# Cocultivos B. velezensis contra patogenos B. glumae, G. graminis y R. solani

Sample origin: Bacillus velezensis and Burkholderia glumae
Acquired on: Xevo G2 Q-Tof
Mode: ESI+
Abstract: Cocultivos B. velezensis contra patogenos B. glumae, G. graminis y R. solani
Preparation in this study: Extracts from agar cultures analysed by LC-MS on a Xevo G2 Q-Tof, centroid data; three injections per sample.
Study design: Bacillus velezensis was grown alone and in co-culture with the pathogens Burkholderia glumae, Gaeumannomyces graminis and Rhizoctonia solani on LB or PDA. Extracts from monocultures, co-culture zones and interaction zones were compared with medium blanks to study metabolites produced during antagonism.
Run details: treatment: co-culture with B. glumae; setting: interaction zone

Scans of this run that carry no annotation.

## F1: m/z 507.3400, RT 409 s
pk 67.0596 1 | pk 69.0788 1 | pk 98.0382 2 | pk 112.0536 1 | pk 142.0665 4 | pk 155.0697 3 | pk 171.0687 3 | pk 182.1033 1 | pk 200.1058 2 | pk 381.1887 2 | pk 421.2244 15 | pk 422.2385 2 | pk 423.2304 2 | pk 507.3390 100

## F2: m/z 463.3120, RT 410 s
pk 98.0407 2 | pk 105.0721 6 | pk 111.0489 2 | pk 112.0521 3 | pk 126.0706 2 | pk 127.0427 4 | pk 177.9962 5 | pk 183.1041 4 | pk 186.0898 6 | pk 267.1176 3 | pk 267.1800 7 | pk 346.1574 3 | pk 377.1972 10 | pk 463.3139 100

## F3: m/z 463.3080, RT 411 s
pk 111.0429 3 | pk 127.0397 3 | pk 155.0753 2 | pk 156.0835 2 | pk 162.0588 2 | pk 186.0900 2 | pk 186.1240 2 | pk 199.1009 3 | pk 262.0987 2 | pk 337.1657 6 | pk 347.8288 2 | pk 377.2012 14 | pk 378.2118 3 | pk 463.3137 100

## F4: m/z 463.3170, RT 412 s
pk 111.0473 2 | pk 127.0383 3 | pk 128.0481 1 | pk 156.0738 4 | pk 156.0846 2 | pk 186.0913 2 | pk 199.0993 1 | pk 243.1240 1 | pk 337.1693 4 | pk 338.1676 2 | pk 347.8133 2 | pk 377.1999 11 | pk 378.2023 2 | pk 463.3121 100

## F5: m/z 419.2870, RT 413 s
pk 91.0575 100 | pk 91.0803 2 | pk 92.0606 3 | pk 121.0140 3 | pk 139.0726 2 | pk 165.9758 1 | pk 181.1108 2 | pk 184.9521 17 | pk 202.9668 2 | pk 256.0226 2 | pk 277.0089 2 | pk 293.1386 2 | pk 294.1527 1 | pk 348.1812 4

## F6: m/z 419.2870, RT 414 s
pk 91.0577 100 | pk 92.0609 2 | pk 92.9004 1 | pk 121.0153 2 | pk 181.1121 1 | pk 184.9537 14 | pk 192.0820 1 | pk 202.9661 3 | pk 231.0324 1 | pk 256.0253 3 | pk 293.1456 2 | pk 333.1753 1 | pk 382.0631 2 | pk 419.2842 28

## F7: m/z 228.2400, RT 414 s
pk 72.0470 9 | pk 82.0672 5 | pk 87.0669 5 | pk 91.0585 5 | pk 100.0838 12 | pk 100.9350 8 | pk 102.0958 32 | pk 116.1125 32 | pk 117.0593 7 | pk 117.1165 6 | pk 118.0656 5 | pk 144.1431 5 | pk 181.1021 5 | pk 228.2375 100

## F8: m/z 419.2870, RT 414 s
pk 91.0579 100 | pk 91.1087 1 | pk 92.0602 4 | pk 121.0124 2 | pk 184.9522 7 | pk 186.9497 1 | pk 202.9650 1 | pk 204.9592 2 | pk 204.9787 2 | pk 256.0211 1 | pk 257.0213 1 | pk 293.1492 1 | pk 333.1721 3 | pk 419.2863 26

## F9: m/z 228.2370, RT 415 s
pk 100.0790 5 | pk 101.9854 6 | pk 102.0945 6 | pk 103.0937 12 | pk 116.1087 12 | pk 130.0694 9 | pk 130.1243 8 | pk 147.0793 7 | pk 148.0871 5 | pk 158.1597 17 | pk 165.0688 6 | pk 172.0884 5 | pk 203.0714 6 | pk 228.2367 100

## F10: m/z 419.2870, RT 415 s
pk 91.0575 100 | pk 92.0572 3 | pk 121.0140 4 | pk 142.0647 2 | pk 171.0646 2 | pk 184.9518 11 | pk 185.9642 2 | pk 186.9526 3 | pk 231.0383 3 | pk 256.0251 3 | pk 277.0130 2 | pk 293.1468 4 | pk 380.0566 3 | pk 419.2868 53

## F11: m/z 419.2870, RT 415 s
pk 91.0576 89 | pk 92.0622 6 | pk 112.0524 3 | pk 121.0150 4 | pk 142.0613 4 | pk 148.0952 3 | pk 171.0666 2 | pk 184.9539 10 | pk 194.1014 2 | pk 293.1403 5 | pk 333.1833 3 | pk 378.0781 2 | pk 380.0603 3 | pk 419.2854 100

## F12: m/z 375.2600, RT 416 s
pk 117.0688 10 | pk 121.0312 6 | pk 132.0875 23 | pk 135.0831 6 | pk 137.0355 5 | pk 153.0748 5 | pk 233.0692 6 | pk 233.0834 5 | pk 234.8341 5 | pk 250.1312 5 | pk 271.1525 11 | pk 275.0931 8 | pk 290.1524 6 | pk 375.2557 100

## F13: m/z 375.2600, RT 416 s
pk 80.0548 7 | pk 111.0570 13 | pk 132.0839 7 | pk 153.9837 6 | pk 186.1074 7 | pk 242.9179 7 | pk 249.1231 10 | pk 284.8518 7 | pk 289.1417 41 | pk 329.1514 7 | pk 333.3105 8 | pk 337.0919 10 | pk 370.8117 6 | pk 375.2619 100

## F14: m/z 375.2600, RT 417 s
pk 83.0162 8 | pk 121.0315 4 | pk 126.0942 5 | pk 149.0217 4 | pk 159.0517 4 | pk 165.1282 5 | pk 179.9865 4 | pk 185.1151 5 | pk 187.0842 4 | pk 192.0880 7 | pk 225.1314 7 | pk 254.8438 7 | pk 269.8522 4 | pk 375.2584 100

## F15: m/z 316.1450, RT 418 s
pk 80.0523 2 | pk 91.0572 7 | pk 96.0841 100 | pk 97.0875 3 | pk 98.1277 4 | pk 110.0983 6 | pk 116.0558 2 | pk 124.1098 2 | pk 139.1204 6 | pk 139.1393 27 | pk 140.1451 16 | pk 168.0945 3 | pk 170.0959 2 | pk 172.1186 6

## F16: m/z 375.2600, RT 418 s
pk 97.1055 7 | pk 128.0410 4 | pk 140.1132 4 | pk 140.9897 3 | pk 146.1120 3 | pk 171.0826 4 | pk 171.1451 3 | pk 181.1094 3 | pk 187.1091 3 | pk 216.0333 3 | pk 224.0431 3 | pk 248.1059 12 | pk 250.1236 3 | pk 375.2589 100

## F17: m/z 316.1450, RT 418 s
pk 70.0666 5 | pk 84.0872 5 | pk 88.0780 4 | pk 95.0728 7 | pk 96.0844 100 | pk 97.0877 18 | pk 98.0996 8 | pk 106.0858 5 | pk 110.1031 6 | pk 129.0684 7 | pk 139.1372 29 | pk 140.1476 30 | pk 141.1789 4 | pk 172.1206 6

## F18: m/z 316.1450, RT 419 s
pk 71.0842 3 | pk 91.0574 8 | pk 94.0667 4 | pk 96.0837 100 | pk 96.1217 9 | pk 98.0951 7 | pk 117.0714 3 | pk 118.9155 6 | pk 138.1339 13 | pk 139.1367 19 | pk 140.1474 40 | pk 172.1190 5 | pk 198.9232 4 | pk 279.0934 3

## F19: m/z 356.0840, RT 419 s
pk 82.0670 5 | pk 96.0831 100 | pk 97.0856 4 | pk 110.0992 5 | pk 120.0659 12 | pk 124.1110 5 | pk 138.1331 10 | pk 139.1395 57 | pk 140.1452 31 | pk 141.1465 7 | pk 172.1194 6 | pk 234.0386 3 | pk 236.0590 4 | pk 279.1107 3

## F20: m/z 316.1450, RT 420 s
pk 91.0601 6 | pk 96.0843 100 | pk 97.0883 17 | pk 98.1019 9 | pk 106.0906 5 | pk 110.1030 6 | pk 124.1183 7 | pk 136.1226 6 | pk 138.1300 5 | pk 139.1396 14 | pk 140.1476 20 | pk 142.0681 4 | pk 258.8880 6 | pk 273.2260 8

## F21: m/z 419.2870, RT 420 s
pk 68.0251 2 | pk 91.0568 12 | pk 95.0876 2 | pk 111.0435 3 | pk 112.0547 7 | pk 138.0794 2 | pk 171.0646 4 | pk 188.0834 2 | pk 199.1049 2 | pk 213.1230 3 | pk 293.1467 5 | pk 338.8547 2 | pk 374.2471 2 | pk 419.2885 100

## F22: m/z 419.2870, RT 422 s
pk 91.0587 4 | pk 95.0550 7 | pk 112.0551 5 | pk 114.9493 15 | pk 136.0635 2 | pk 138.1257 2 | pk 153.1059 2 | pk 258.1810 2 | pk 293.1435 9 | pk 308.2970 9 | pk 333.1814 9 | pk 374.3069 3 | pk 407.8415 2 | pk 419.2882 100

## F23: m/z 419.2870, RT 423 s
pk 91.0579 24 | pk 113.0745 4 | pk 130.0708 4 | pk 142.0652 7 | pk 163.1571 4 | pk 183.1036 4 | pk 185.9973 5 | pk 223.1177 4 | pk 288.1240 4 | pk 290.0038 4 | pk 294.1538 10 | pk 347.1925 12 | pk 374.3008 9 | pk 419.2874 100

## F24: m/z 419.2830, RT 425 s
pk 83.0112 7 | pk 88.0780 3 | pk 91.0582 5 | pk 92.0608 3 | pk 108.0852 3 | pk 140.1156 3 | pk 142.0649 8 | pk 186.9451 5 | pk 192.1399 3 | pk 196.1176 5 | pk 293.1395 17 | pk 293.1568 3 | pk 374.3000 3 | pk 419.2870 100

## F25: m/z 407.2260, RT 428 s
pk 119.0469 7 | pk 124.0386 3 | pk 132.0859 3 | pk 135.1226 3 | pk 152.8971 3 | pk 191.0331 3 | pk 221.1367 4 | pk 223.0486 3 | pk 229.0594 3 | pk 323.2478 5 | pk 366.3081 3 | pk 388.1880 5 | pk 397.4315 5 | pk 407.2255 100

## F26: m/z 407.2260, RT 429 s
pk 58.0443 5 | pk 81.0776 5 | pk 93.0732 9 | pk 95.0946 6 | pk 105.0776 6 | pk 170.0948 5 | pk 184.0756 6 | pk 184.0930 11 | pk 220.0883 12 | pk 300.2272 5 | pk 336.3526 8 | pk 366.2733 7 | pk 390.0733 5 | pk 407.2265 100

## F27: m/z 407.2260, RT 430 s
pk 57.0737 5 | pk 105.0818 5 | pk 118.0787 5 | pk 136.0844 18 | pk 155.9922 5 | pk 156.0817 5 | pk 156.1391 5 | pk 164.9878 6 | pk 189.0456 5 | pk 223.1314 5 | pk 238.0551 7 | pk 302.3755 6 | pk 356.8506 7 | pk 407.2275 100

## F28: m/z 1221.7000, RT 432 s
pk 1221.7089 100

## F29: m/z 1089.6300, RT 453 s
pk 463.2584 1 | pk 551.3091 1 | pk 639.3662 1 | pk 1089.6313 100

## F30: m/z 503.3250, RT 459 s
pk 105.0723 4 | pk 201.0902 7 | pk 223.1215 3 | pk 227.1763 3 | pk 241.1680 3 | pk 326.1160 8 | pk 389.2529 53 | pk 389.3316 4 | pk 390.2658 8 | pk 441.3145 4 | pk 441.3310 6 | pk 459.3281 9 | pk 485.3139 4 | pk 503.3244 100
